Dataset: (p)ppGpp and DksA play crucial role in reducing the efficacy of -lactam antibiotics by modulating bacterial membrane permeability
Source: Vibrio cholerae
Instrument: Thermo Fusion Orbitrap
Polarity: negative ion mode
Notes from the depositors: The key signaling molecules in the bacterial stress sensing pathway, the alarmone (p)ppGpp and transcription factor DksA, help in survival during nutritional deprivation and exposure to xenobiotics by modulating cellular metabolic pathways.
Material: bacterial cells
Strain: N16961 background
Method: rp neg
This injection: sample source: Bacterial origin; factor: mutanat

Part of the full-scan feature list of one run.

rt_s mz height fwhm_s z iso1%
599 610.9952 1.3e4 36 - -
599 651.0071 1.2e4 21 - -
599 534.9820 1.0e4 18 - -
601 589.0103 2.3e4 41 - -
601 536.9981 2.1e4 39 - -
601 484.9845 2.1e4 36 - -
601 855.4622 2.0e4 36 1 49
601 690.5094 1.9e4 36 - -
601 566.9881 1.5e4 30 - -
601 671.0330 1.2e4 23 - -
602 769.0108 1.7e4 23 - -
602 296.9974 1.3e4 25 - -
602 546.9823 1.2e4 16 - -
604 522.9818 1.9e4 23 - -
606 422.2315 2.1e4 9 - -
606 633.0166 1.5e4 32 - -
606 428.9780 1.4e4 7 - -
606 447.1437 1.4e4 20 - -
606 554.9879 1.2e4 20 - -
608 918.4708 2.5e4 30 - -
608 619.0005 1.5e4 30 - -
608 387.1146 1.1e4 12 - -
608 986.4585 1.1e4 12 - -
608 218.9886 8.5e3 12 - -
610 377.2730 2.3e4 71 - -
610 252.9907 1.0e4 16 - -
610 867.4739 9.5e3 12 - -
611 788.4781 2.9e4 41 - -
611 777.5041 2.8e4 39 1 40
611 799.4862 2.6e4 25 1 40
611 702.5083 1.8e4 27 - -
611 761.4984 1.6e4 20 - -
611 598.9952 1.6e4 41 - -
611 145.9307 9.4e3 51 - -
613 840.4544 1.3e4 20 - -
613 307.1375 1.2e4 16 - -
613 332.9980 1.1e4 114 - -
613 707.0139 1.1e4 7 - -
613 671.0140 9.6e3 12 - -
613 668.9975 9.5e3 14 - -
615 249.1532 2.6e4 9 - -
615 139.0763 1.3e4 125 - -
620 307.1587 3.3e4 7 - -
620 158.0821 6.6e3 50 - -
622 351.2906 3.0e4 9 - -
622 365.2369 1.9e4 12 - -
622 301.0119 8.2e3 39 - -
624 297.2164 1.7e4 14 - -
624 319.0385 7.4e3 18 - -
624 246.9812 6.7e3 91 - -
624 797.4387 6.0e3 18 - -
624 157.0505 5.9e3 20 - -
626 355.1117 2.7e4 9 - -
626 501.1155 1.8e4 11 - -
626 298.5214 1.5e4 11 - -
626 295.7943 1.4e4 11 - -
626 411.1334 6.9e3 7 - -
626 411.0074 5.5e3 18 - -
627 427.1111 1.2e4 7 - -
627 416.9985 6.7e3 25 - -
627 825.4694 6.3e3 23 - -
627 399.0072 5.3e3 20 - -
629 321.1530 1.2e4 23 - -
629 191.9462 9.5e3 34 - -
629 229.1082 7.1e3 94 - -
629 844.4661 7.0e3 23 - -
629 597.0177 6.5e3 18 - -
629 306.9825 5.6e3 12 - -
631 676.4931 1.9e4 21 1 38
631 510.2922 8.1e3 27 - -
631 269.0057 7.2e3 85 - -
631 205.0094 6.6e3 39 - -
631 378.9186 5.9e3 21 - -
631 425.0050 5.9e3 27 - -
633 313.2385 2.2e4 12 - -
633 735.4822 2.2e4 28 1 46
633 744.5562 2.0e4 27 - -
633 218.9884 1.0e4 44 - -
633 258.9161 7.6e3 12 - -
633 318.9824 7.6e3 98 - -
633 164.9272 7.5e3 35 - -
633 371.2441 7.2e3 21 - -
633 463.0019 6.7e3 11 - -
633 230.9864 6.1e3 14 - -
634 813.4903 3.3e4 39 1 49
634 295.2280 1.4e4 11 - -
634 417.0168 9.3e3 41 - -
634 236.9993 9.3e3 107 - -
634 565.0109 9.2e3 16 - -
634 152.9968 8.2e3 87 - -
634 182.9886 8.0e3 50 - -
634 389.0052 7.9e3 75 - -
634 525.0170 6.7e3 16 - -
634 396.9912 6.7e3 18 - -
634 207.1027 6.6e3 27 - -
634 579.0272 6.3e3 14 - -
634 511.0013 6.1e3 39 - -
634 231.0060 6.1e3 39 - -
634 447.0077 5.5e3 12 - -
636 442.1668 2.2e4 7 - -
